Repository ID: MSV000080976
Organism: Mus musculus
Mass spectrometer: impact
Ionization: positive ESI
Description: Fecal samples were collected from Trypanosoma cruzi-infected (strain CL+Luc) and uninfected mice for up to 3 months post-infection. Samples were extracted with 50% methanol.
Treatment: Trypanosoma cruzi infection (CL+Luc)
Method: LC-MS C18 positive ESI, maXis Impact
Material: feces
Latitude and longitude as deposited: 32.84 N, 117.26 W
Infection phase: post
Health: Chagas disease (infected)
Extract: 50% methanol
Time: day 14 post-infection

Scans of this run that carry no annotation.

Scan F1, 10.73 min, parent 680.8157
{"mz": [117.0956,175.1357,375.2380,389.2523,409.2714,431.2842,433.2796,438.2892,447.2944,460.3055,467.3115,489.3225,491.3180,505.3354,549.3624,563.3750,607.4058,621.4200,665.4448,677.4578,677.7100,677.7944,677.9585,678.1310,678.2112,678.4553,678.7021,678.9477], "RelativeIntensity": [47,39,30,42,33,40,37,29,53,29,38,29,37,45,28,38,30,46,41,100,84,71,59,59,51,81,60,52]}

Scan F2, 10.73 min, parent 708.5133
{"mz": [117.0955,175.1369,233.1783,388.2468,389.2525,405.2475,409.2680,417.2679,438.2893,446.2885,447.2932,463.2883,467.3105,475.3065,504.3318,505.3366,521.3284,562.3676,563.3765,621.4187,637.4158,679.4628,682.4672,682.8021,695.4579,706.1432,706.4741,706.8099], "RelativeIntensity": [88,72,45,51,62,55,54,67,54,63,85,43,80,65,65,90,55,42,74,84,51,75,74,74,69,90,100,91]}

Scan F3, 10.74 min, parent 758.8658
{"mz": [87.0494,99.0852,115.0802,117.0960,133.0908,157.1250,175.1371,186.1266,233.1791,377.2170,389.2514,409.2689,438.2903,447.2971,453.2962,467.3117,490.3169,505.3358,526.3477,563.3751,621.4177,679.4581,737.5018,755.1765,755.5078,755.8414,756.1808,756.4980], "RelativeIntensity": [27,52,37,99,32,42,86,26,34,29,37,32,28,38,29,32,40,35,29,27,49,43,35,44,100,76,45,45]}

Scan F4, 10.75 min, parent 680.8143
{"mz": [117.0957,175.1368,375.2357,389.2521,402.2608,409.2707,431.2833,433.2795,438.2918,447.2932,460.3014,460.8058,467.3119,491.3201,505.3358,549.3618,563.3769,607.4027,621.4189,665.4484,677.4608,677.7097,677.7939,677.9617,678.2084,678.4521,678.6975,678.9486], "RelativeIntensity": [85,54,47,68,44,48,66,63,41,69,58,39,47,58,73,53,60,48,65,52,72,100,65,58,41,75,54,51]}

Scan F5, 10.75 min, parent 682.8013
{"mz": [117.0956,175.1365,373.2411,375.2375,380.2493,389.2542,402.2612,409.2692,431.2831,433.2784,438.2901,447.2949,460.3047,467.3091,489.3239,491.3194,496.3316,505.3348,518.3467,547.3625,549.3613,563.3798,607.4052,621.4199,665.4450,679.4609,680.4659,682.8015], "RelativeIntensity": [8,6,6,4,5,8,6,7,7,8,11,9,8,7,7,7,5,9,6,5,5,7,7,8,8,9,6,100]}

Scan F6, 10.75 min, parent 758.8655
{"mz": [87.0493,99.0852,115.0803,117.0959,157.1271,175.1369,233.1786,377.2176,389.2499,409.2683,432.2766,438.2903,447.2948,461.2936,490.3126,505.3361,519.3374,548.3553,563.3777,621.4207,667.4258,679.4603,737.4984,755.1738,755.5077,755.8447,756.1804,756.5051], "RelativeIntensity": [38,43,42,100,47,75,35,31,39,32,40,42,47,35,28,37,37,33,38,37,30,39,33,44,60,69,30,37]}

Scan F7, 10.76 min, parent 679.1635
{"mz": [117.0950,157.1251,175.1366,233.1770,373.2394,375.2392,380.2472,389.2522,402.2603,409.2697,431.2800,433.2775,438.2911,447.2942,460.3020,467.3102,489.3229,491.3216,496.3317,505.3350,518.3429,525.3563,549.3618,563.3779,607.4030,621.4186,665.4473,677.4569], "RelativeIntensity": [56,28,43,25,32,31,34,54,47,54,68,56,41,82,54,45,47,39,45,57,35,27,43,57,51,59,53,100]}

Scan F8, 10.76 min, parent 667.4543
{"mz": [115.0795,117.0957,175.1370,186.1283,233.1776,313.2025,351.2279,380.2481,389.2531,409.2688,429.2870,438.2886,438.7920,447.2945,467.3094,467.8141,496.3322,496.8300,505.3353,525.3573,563.3768,583.3940,621.4177,648.1085,648.4437,648.7792,663.7880,667.4561], "RelativeIntensity": [4,10,7,5,4,5,4,9,9,12,4,12,6,12,9,5,7,4,12,5,10,5,12,11,15,11,6,100]}

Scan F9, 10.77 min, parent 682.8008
{"mz": [117.0956,175.1373,373.2412,375.2365,380.2468,389.2516,402.2612,409.2694,431.2802,433.2778,438.2887,447.2924,460.3030,460.8036,467.3083,489.3224,491.3192,496.3321,505.3361,518.3436,549.3598,563.3760,607.4041,621.4192,665.4437,679.4572,680.4645,682.8014], "RelativeIntensity": [6,5,5,6,5,7,7,7,7,7,9,9,8,4,7,8,6,6,8,5,6,7,6,7,6,12,5,100]}

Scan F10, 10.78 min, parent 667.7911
{"mz": [117.0954,175.1359,186.1280,233.1795,313.2002,351.2276,371.2419,380.2479,389.2532,409.2687,438.2897,438.7896,447.2939,448.2995,467.3095,467.8129,496.3301,505.3345,525.3526,525.8536,554.3712,563.3767,621.4178,622.4179,648.1062,648.4412,648.7755,667.7904], "RelativeIntensity": [7,5,4,4,4,4,5,6,11,9,8,5,12,4,10,4,9,11,4,4,4,9,9,4,9,7,4,100]}

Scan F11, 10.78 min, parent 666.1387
{"mz": [117.0953,157.1252,175.1369,233.1778,313.2016,371.2426,380.2483,389.2528,409.2686,409.7713,438.2894,438.7897,447.2943,448.2979,467.3113,467.8121,496.3313,496.8340,505.3347,525.3517,563.3774,621.4191,648.1088,648.4427,662.7874,663.1193,663.4530,663.7864], "RelativeIntensity": [31,18,25,18,14,14,20,31,30,14,28,20,46,14,29,15,23,16,44,18,38,42,20,18,67,100,58,25]}

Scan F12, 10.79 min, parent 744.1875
{"mz": [99.0850,115.0800,117.0951,157.1266,175.1365,233.1767,389.2519,409.2672,438.2872,447.2941,449.2750,467.3085,468.3012,482.3172,497.3229,505.3344,526.3389,563.3740,621.4196,623.3997,679.4594,681.4425,737.5003,739.4835,740.4929,740.8333,741.1672,741.5038], "RelativeIntensity": [45,47,100,67,85,45,52,36,46,57,50,42,44,36,41,58,43,49,49,42,58,47,56,47,63,93,87,71]}

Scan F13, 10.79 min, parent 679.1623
{"mz": [117.0956,175.1360,233.1770,373.2393,375.2371,380.2492,389.2518,402.2614,409.2695,431.2811,433.2791,438.2906,447.2945,460.3024,467.3102,489.3256,491.3198,496.3330,505.3348,518.3442,525.3536,549.3611,563.3766,607.4011,621.4173,665.4446,677.4185,677.4592], "RelativeIntensity": [79,66,41,44,41,57,67,75,63,78,85,64,100,80,62,65,69,47,84,43,37,55,77,62,70,77,36,61]}

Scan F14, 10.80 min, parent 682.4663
{"mz": [117.0955,175.1366,373.2396,375.2373,380.2475,389.2526,402.2619,409.2693,431.2827,433.2782,438.2903,447.2941,460.3027,460.8041,467.3103,489.3224,491.3196,496.3313,505.3360,518.3448,549.3599,563.3764,607.4031,621.4189,665.4457,679.4589,680.4640,682.4664], "RelativeIntensity": [6,3,3,4,3,5,5,4,4,5,5,6,5,3,4,5,5,3,6,4,4,5,4,5,5,6,3,100]}

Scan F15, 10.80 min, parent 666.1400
{"mz": [117.0953,157.1263,175.1368,186.1284,233.1778,313.2022,331.2116,351.2263,380.2483,389.2520,409.2698,409.7689,438.2917,438.7918,447.2942,467.3107,467.8145,496.3315,496.8321,505.3347,506.3417,525.3543,563.3768,621.4199,622.4215,662.7846,663.1202,663.4529], "RelativeIntensity": [59,21,45,26,26,30,25,22,47,59,56,26,73,38,100,50,26,44,30,87,21,34,72,80,27,43,67,52]}

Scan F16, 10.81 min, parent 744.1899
{"mz": [99.0856,115.0797,117.0952,157.1262,175.1373,233.1782,389.2502,391.2331,410.2608,438.2876,439.2825,447.2938,449.2765,467.3108,468.3036,497.3208,505.3355,526.3422,563.3802,621.4183,679.4617,681.4418,737.4995,739.4833,740.4967,740.8328,741.1685,741.5041], "RelativeIntensity": [44,50,100,53,85,53,48,54,62,44,49,80,49,43,57,62,66,50,53,58,71,47,74,64,69,53,67,57]}

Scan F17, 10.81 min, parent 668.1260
{"mz": [117.0953,175.1372,186.1282,313.2009,331.2117,351.2285,371.2429,380.2493,389.2527,409.2688,409.7715,438.2909,438.7906,447.2936,448.2985,467.3119,467.8128,496.3335,496.8338,505.3358,525.3514,525.8519,554.3717,563.3769,621.4182,622.4211,666.4513,668.1252], "RelativeIntensity": [9,6,5,5,4,6,4,11,13,12,6,15,6,17,5,11,7,10,5,13,8,4,4,13,14,5,8,100]}

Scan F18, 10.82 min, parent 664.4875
{"mz": [117.0960,157.1089,175.1367,186.1279,233.1778,313.2016,331.2113,351.2281,371.2432,380.2487,389.2525,409.2691,438.2902,438.7911,447.2942,467.3108,467.8128,496.3319,496.8329,505.3363,506.3400,525.3538,525.8569,554.3733,563.3763,621.4186,622.4235,662.7855], "RelativeIntensity": [56,21,46,23,25,32,27,28,30,49,79,68,72,30,100,67,29,56,27,78,23,43,21,29,73,84,25,60]}

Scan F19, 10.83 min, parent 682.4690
{"mz": [117.0961,175.1377,373.2422,375.2386,380.2495,389.2538,402.2627,409.2710,431.2838,433.2810,438.2914,447.2950,460.3056,467.3107,489.3257,489.8284,491.3222,496.3331,505.3390,518.3475,549.3662,563.3800,607.4073,621.4205,665.4462,679.4620,680.4678,682.4695], "RelativeIntensity": [5,3,3,4,4,5,4,4,5,5,4,6,4,4,4,3,4,3,6,3,3,4,4,5,4,6,3,100]}

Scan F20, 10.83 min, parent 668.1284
{"mz": [117.0961,175.1382,186.1294,313.2028,331.2122,351.2290,371.2462,380.2496,380.7504,389.2549,409.2704,409.7726,438.2923,438.7937,447.2958,448.3008,467.3123,467.8149,496.3340,496.8339,505.3377,525.3551,554.3773,563.3807,621.4219,622.4248,666.4534,668.1293], "RelativeIntensity": [7,6,6,5,4,5,4,8,4,13,12,5,12,5,17,4,12,7,10,6,11,8,5,11,12,5,5,100]}

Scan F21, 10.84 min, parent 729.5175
{"mz": [117.0964,157.1265,175.1372,233.1795,388.2487,389.2546,405.2501,417.2690,438.2906,446.2883,447.2958,463.2928,467.3162,475.3093,504.3330,505.3384,563.3795,579.3736,621.4238,637.4160,679.4641,695.4629,709.4731,723.4935,726.1626,726.4965,726.8312,727.4867], "RelativeIntensity": [90,56,64,41,37,53,37,35,42,56,67,46,41,47,41,53,63,42,49,37,59,47,34,33,78,100,55,35]}

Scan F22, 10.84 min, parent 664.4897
{"mz": [117.0964,157.1264,175.1379,186.1293,233.1785,313.2034,331.2134,351.2297,371.2444,380.2515,389.2542,409.2726,409.7719,438.2915,438.7946,447.2960,448.3002,467.3117,467.8147,496.3341,496.8345,505.3388,506.3412,525.3550,554.3750,563.3806,621.4221,622.4235], "RelativeIntensity": [52,24,42,31,29,29,27,32,31,52,73,72,25,71,38,100,25,67,34,47,25,81,26,44,25,67,82,27]}

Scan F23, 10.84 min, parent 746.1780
{"mz": [99.0860,117.0963,157.1272,175.1374,233.1791,380.2504,389.2547,409.2715,410.2621,438.2912,439.2829,447.2964,449.2768,467.3141,468.3026,496.3315,497.3242,505.3381,507.3184,526.3489,563.3812,584.3882,621.4224,623.4044,679.4627,737.5078,739.4868,746.1788], "RelativeIntensity": [5,7,5,5,4,5,6,5,7,6,8,8,4,6,7,4,8,6,4,7,6,4,7,4,7,6,5,100]}

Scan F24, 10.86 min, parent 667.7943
{"mz": [117.0956,175.1380,186.1295,313.2027,351.2292,371.2447,380.2507,380.7522,389.2548,409.2717,409.7734,438.2931,438.7936,447.2967,448.3007,467.3120,467.8153,496.3333,496.8348,505.3389,525.3539,525.8581,554.3751,563.3809,564.3834,621.4219,622.4247,667.7946], "RelativeIntensity": [6,4,3,3,3,3,6,2,8,7,3,9,3,10,2,7,4,6,3,9,5,2,3,8,3,9,3,100]}

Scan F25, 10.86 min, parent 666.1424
{"mz": [117.0966,175.1375,186.1299,233.1789,313.2029,331.2122,351.2299,371.2443,380.2505,389.2538,409.2709,409.7736,438.2916,438.7946,447.2964,448.2998,467.3120,467.8168,496.3351,496.8365,505.3380,506.3413,525.3552,554.3774,563.3806,564.3849,621.4208,622.4258], "RelativeIntensity": [55,50,25,25,29,25,23,24,48,75,62,29,64,30,100,24,52,33,52,27,79,21,33,26,76,23,81,25]}

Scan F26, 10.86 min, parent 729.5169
{"mz": [117.0959,157.1259,175.1378,233.1775,380.2475,389.2549,405.2513,409.2720,417.2674,438.2930,446.2930,447.2950,463.2935,467.3163,475.3111,504.3313,505.3368,521.3319,533.3544,562.3729,563.3783,579.3771,621.4227,637.4166,679.4642,695.4620,726.1596,726.4954], "RelativeIntensity": [100,51,85,46,41,61,40,40,44,50,56,86,50,40,60,62,70,39,39,38,60,39,63,41,81,57,43,69]}

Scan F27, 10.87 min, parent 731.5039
{"mz": [117.0962,157.1276,175.1378,380.2505,388.2474,389.2530,405.2505,409.2719,417.2676,438.2931,446.2895,447.2957,463.2948,467.3135,475.3097,475.8127,496.3354,504.3315,504.8348,505.3396,533.3517,562.3750,563.3807,621.4221,637.4161,679.4639,695.4592,731.5041], "RelativeIntensity": [6,4,5,4,4,6,4,5,6,6,6,7,3,5,6,4,4,7,4,7,5,4,5,6,4,7,5,100]}

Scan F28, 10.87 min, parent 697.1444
{"mz": [87.0497,99.0848,117.0953,157.1269,380.2499,389.2549,402.2637,409.2690,419.2643,424.2755,431.2848,438.2946,447.2938,453.2976,467.8176,482.3158,505.3412,511.3407,511.8424,540.3602,563.3812,621.4193,679.4675,682.4561,693.4618,693.7197,693.9690,697.1461], "RelativeIntensity": [5,4,7,5,4,5,5,4,4,5,5,7,8,4,4,5,6,4,4,4,5,6,6,4,10,7,5,100]}

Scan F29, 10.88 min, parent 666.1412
{"mz": [117.0961,175.1371,186.1290,233.1781,313.2022,331.2129,351.2299,371.2440,380.2494,389.2541,409.2706,409.7721,438.2921,438.7939,447.2964,448.2993,467.3126,467.8148,496.3327,496.8360,505.3372,506.3407,525.3556,554.3745,563.3788,564.3837,621.4205,622.4252], "RelativeIntensity": [49,34,25,25,24,25,23,22,43,73,59,30,67,31,100,25,62,34,43,26,97,21,38,24,79,28,87,28]}

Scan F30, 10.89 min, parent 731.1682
{"mz": [99.0859,117.0963,157.1266,175.1375,186.1291,388.2477,389.2509,405.2498,409.2708,417.2676,438.2911,446.2892,447.2947,463.2912,467.3109,475.3100,496.3323,504.3315,505.3355,521.3336,533.3533,562.3723,563.3795,621.4210,637.4151,679.4615,695.4583,731.1679], "RelativeIntensity": [3,5,3,3,3,4,4,3,3,4,4,6,6,3,4,5,3,5,5,3,4,3,4,5,3,5,4,100]}

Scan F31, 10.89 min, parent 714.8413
{"mz": [117.0957,175.1373,233.1788,389.2541,395.2548,409.2731,419.2639,424.2740,438.2919,447.2973,453.2982,467.3112,477.3077,482.3174,496.3327,505.3378,511.3414,535.3495,563.3760,593.3917,621.4218,651.4323,667.7936,679.4642,709.4755,711.4852,711.8194,712.1536], "RelativeIntensity": [88,80,54,66,47,47,61,58,62,84,72,61,58,69,51,87,65,61,52,68,68,62,52,86,70,84,100,58]}

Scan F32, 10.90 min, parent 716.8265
{"mz": [117.0963,175.1366,366.2360,380.2498,389.2535,395.2527,409.2704,419.2639,424.2766,438.2913,438.7922,447.2949,453.2961,467.3129,477.3048,482.3179,496.3348,505.3368,511.3371,563.3779,593.3865,621.4196,651.4327,679.4642,709.4714,714.2347,714.4851,716.8264], "RelativeIntensity": [8,5,5,5,6,7,8,5,7,8,5,7,8,6,6,8,5,6,7,6,5,6,5,7,6,5,7,100]}

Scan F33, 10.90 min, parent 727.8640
{"mz": [117.0952,157.1251,175.1377,233.1777,380.2502,388.2480,389.2531,405.2509,409.2696,417.2678,438.2914,446.2899,447.2948,463.2912,467.3141,475.3104,496.3335,504.3327,505.3371,533.3535,563.3784,621.4208,679.4609,695.4583,725.2427,725.4913,725.8203,726.1597], "RelativeIntensity": [77,44,68,41,42,43,69,44,53,59,64,58,100,45,48,51,41,62,71,60,61,57,67,42,46,82,45,60]}

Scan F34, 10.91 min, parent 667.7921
{"mz": [117.0959,175.1371,186.1284,233.1773,313.2013,331.2113,351.2281,371.2431,380.2484,389.2535,409.2698,409.7707,438.2904,438.7927,447.2944,467.3111,467.8153,496.3332,496.8340,505.3359,506.3389,525.3533,554.3738,563.3781,564.3800,621.4189,622.4241,667.7919], "RelativeIntensity": [4,3,3,2,3,3,3,3,5,7,7,3,8,4,10,6,3,5,3,8,2,4,3,7,3,8,3,100]}

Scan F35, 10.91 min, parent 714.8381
{"mz": [117.0954,157.1273,175.1367,233.1776,361.2199,389.2523,409.2700,419.2624,424.2735,438.2921,447.2940,453.2954,477.3040,482.3160,496.3302,505.3377,511.3375,535.3448,563.3784,593.3869,621.4180,651.4309,667.4558,667.7924,679.4605,709.4711,711.4862,711.8183], "RelativeIntensity": [100,57,82,48,49,66,64,69,72,66,84,70,67,75,56,96,65,53,66,65,76,72,50,50,80,75,54,56]}

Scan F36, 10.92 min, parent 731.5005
{"mz": [117.0958,157.1261,359.2263,388.2451,389.2511,405.2491,409.2691,417.2674,438.2904,446.2878,447.2944,463.2872,467.3127,475.3080,475.8089,496.3300,504.3308,505.3336,521.3321,533.3503,562.3708,563.3785,621.4193,637.4141,679.4608,695.4565,729.7319,731.5005], "RelativeIntensity": [5,4,4,4,6,5,5,7,5,7,8,4,6,6,4,5,6,7,4,5,4,6,7,4,6,5,4,100]}

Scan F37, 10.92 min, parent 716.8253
{"mz": [117.0953,175.1365,366.2317,380.2487,389.2531,395.2535,409.2693,419.2641,424.2735,438.2898,447.2937,453.2957,453.7967,467.3124,477.3057,482.3155,496.3334,505.3365,511.3369,540.3589,563.3766,621.4189,651.4304,679.4620,709.4713,714.2290,714.4816,716.8244], "RelativeIntensity": [8,6,5,4,5,5,6,5,5,6,7,7,4,6,4,8,4,6,6,5,6,6,5,6,6,5,5,100]}

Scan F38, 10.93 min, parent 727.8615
{"mz": [117.0955,157.1265,175.1365,388.2448,389.2538,405.2490,409.2728,417.2670,438.2897,446.2876,447.2935,463.2897,467.3100,475.3101,496.3329,504.3309,505.3346,533.3492,562.3724,563.3788,621.4182,637.4126,679.4610,695.4565,725.2404,725.4904,725.8250,726.1543], "RelativeIntensity": [96,65,66,56,57,56,64,76,70,85,81,52,65,88,53,90,92,55,62,61,68,57,77,61,55,100,82,66]}

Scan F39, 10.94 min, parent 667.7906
{"mz": [117.0958,175.1369,186.1277,233.1776,313.2003,351.2276,371.2430,380.2481,389.2521,409.2696,409.7713,438.2902,438.7913,447.2939,448.2984,467.3107,467.8122,496.3315,496.8321,505.3362,525.3511,525.8536,554.3726,563.3763,564.3805,621.4202,622.4217,667.7910], "RelativeIntensity": [5,3,3,2,3,3,2,5,8,8,3,7,4,9,2,7,3,5,3,8,4,2,3,7,2,8,3,100]}

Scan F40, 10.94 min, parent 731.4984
{"mz": [117.0954,380.2502,388.2455,389.2532,405.2474,409.2671,417.2669,438.2909,446.2858,446.7890,447.2951,463.2888,467.3119,475.3072,475.8093,496.3310,504.3298,504.8315,505.3356,533.3481,533.8532,562.3698,563.3759,621.4198,679.4588,695.4559,729.9842,731.4996], "RelativeIntensity": [8,5,5,7,4,6,6,7,8,4,7,4,5,6,4,4,6,4,7,5,4,4,6,6,7,6,4,100]}

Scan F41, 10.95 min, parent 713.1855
{"mz": [117.0956,157.1261,175.1362,186.1288,380.2487,389.2524,395.2520,409.2704,419.2637,424.2747,438.2908,447.2935,453.2936,467.3118,477.3033,482.3161,496.3311,505.3365,511.3371,525.3532,535.3461,540.3601,563.3772,593.3878,621.4188,651.4305,679.4578,709.4728], "RelativeIntensity": [78,43,72,44,44,69,63,66,61,81,89,100,71,69,56,76,47,78,72,42,49,46,67,49,77,55,79,68]}

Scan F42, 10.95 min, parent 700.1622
{"mz": [117.0960,157.1252,175.1371,233.1796,375.2360,380.2506,389.2511,402.2632,431.2831,433.2786,438.2899,447.2931,460.3028,467.3104,489.3212,496.3342,505.3355,563.3737,607.4019,621.4162,665.4487,679.4595,682.1309,682.4679,696.8089,697.1420,697.4764,698.4586], "RelativeIntensity": [50,27,37,27,26,26,37,28,41,33,48,49,30,34,31,33,44,29,29,31,27,41,41,38,76,100,86,28]}

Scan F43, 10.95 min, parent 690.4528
{"mz": [117.0956,175.1369,389.2523,447.2965,667.4563,667.7913,668.1260,668.4625,668.7950,670.9437,671.1984,671.4473,686.8043,687.1395,687.4742,687.8062,687.9666,688.1408,688.2153,688.4692,688.7168], "RelativeIntensity": [10,7,4,6,89,100,72,35,14,5,6,7,50,69,68,29,6,12,11,19,8]}

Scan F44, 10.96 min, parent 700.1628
{"mz": [117.0957,157.1254,175.1373,233.1785,375.2396,389.2520,402.2619,409.2702,431.2812,433.2795,438.2921,447.2957,460.3043,467.3113,489.3249,491.3196,505.3364,518.3458,549.3622,563.3795,607.4005,621.4185,665.4459,679.4608,696.8072,697.1447,697.4763,698.4500], "RelativeIntensity": [87,39,64,40,40,50,52,41,53,54,68,61,58,44,51,55,60,41,37,59,57,51,44,64,53,100,66,45]}

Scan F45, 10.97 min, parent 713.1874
{"mz": [117.0960,157.1264,175.1376,233.1788,361.2238,380.2484,389.2537,395.2535,409.2698,419.2646,424.2754,438.2897,447.2949,453.2945,453.7989,467.3118,477.3053,482.3172,496.3341,505.3375,511.3383,535.3464,540.3596,563.3771,621.4187,651.4287,679.4612,709.4714], "RelativeIntensity": [100,54,76,53,50,59,64,71,74,68,79,72,89,92,53,73,83,88,51,72,69,63,53,75,79,55,82,73]}

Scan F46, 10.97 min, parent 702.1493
{"mz": [117.0956,175.1375,373.2433,380.2495,389.2543,402.2604,409.2708,431.2816,433.2789,438.2925,447.2958,460.3048,467.3126,489.3205,491.3196,496.3311,496.8349,505.3379,518.3447,547.3659,549.3664,563.3764,621.4178,665.4447,679.4603,682.1338,682.4681,702.1500], "RelativeIntensity": [10,7,6,5,6,6,8,7,7,9,9,8,6,7,7,7,5,8,5,5,5,6,6,7,7,5,6,100]}

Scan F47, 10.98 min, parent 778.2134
{"mz": [99.0858,115.0796,117.0951,157.1276,175.1373,186.1270,233.1779,389.2519,409.2721,432.2748,438.2925,447.2957,461.2947,490.3145,505.3351,519.3412,548.3568,563.3783,577.3763,621.4135,667.4313,679.4597,725.4669,737.5057,774.5226,774.8573,775.1931,775.5259], "RelativeIntensity": [67,42,100,58,92,38,56,51,41,49,45,51,53,38,60,46,41,47,42,52,54,55,44,47,52,74,75,62]}

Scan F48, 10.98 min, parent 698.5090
{"mz": [117.0960,175.1369,186.1288,373.2412,375.2399,380.2506,389.2537,402.2614,409.2699,431.2824,433.2797,438.2935,447.2956,460.3046,467.3132,489.3240,491.3223,496.3321,505.3377,518.3431,525.3572,549.3616,563.3770,607.4028,621.4203,665.4461,679.4606,696.8121], "RelativeIntensity": [99,69,49,55,73,51,77,70,71,100,75,73,94,74,83,77,59,63,70,53,53,54,82,63,80,71,75,83]}

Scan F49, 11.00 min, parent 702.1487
{"mz": [117.0956,175.1373,375.2381,380.2477,389.2541,402.2616,409.2709,431.2806,433.2791,438.2920,447.2950,460.3035,460.8049,467.3109,467.8142,489.3243,489.8262,491.3231,496.3330,505.3355,518.3473,549.3631,563.3799,607.4066,621.4208,665.4442,679.4615,702.1506], "RelativeIntensity": [7,6,5,5,7,7,7,8,7,6,8,7,6,7,4,8,4,4,6,7,5,5,5,4,7,6,8,100]}

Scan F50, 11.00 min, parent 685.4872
{"mz": [117.0965,175.1377,233.1786,371.2426,380.2478,389.2531,409.2708,438.2896,447.2944,467.3132,467.8108,496.3349,505.3367,525.3556,563.3784,621.4186,667.4591,667.7916,668.1270,679.4611,681.9503,682.1346,682.2054,682.4664,682.7077,682.8027,683.1353,683.4706], "RelativeIntensity": [12,10,6,6,8,12,13,11,20,8,7,8,15,9,12,15,19,16,7,18,8,52,13,100,10,50,22,10]}

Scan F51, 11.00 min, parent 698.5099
{"mz": [117.0955,157.1262,175.1365,233.1791,375.2391,380.2490,389.2526,402.2607,409.2701,431.2820,433.2790,438.2915,447.2942,460.3028,467.3131,489.3229,491.3208,496.3320,505.3369,518.3453,549.3640,563.3767,607.4042,621.4206,665.4484,679.4611,696.7141,696.9644], "RelativeIntensity": [100,62,77,46,59,65,67,76,70,88,69,77,96,92,62,74,73,66,84,64,51,76,73,86,68,88,60,49]}
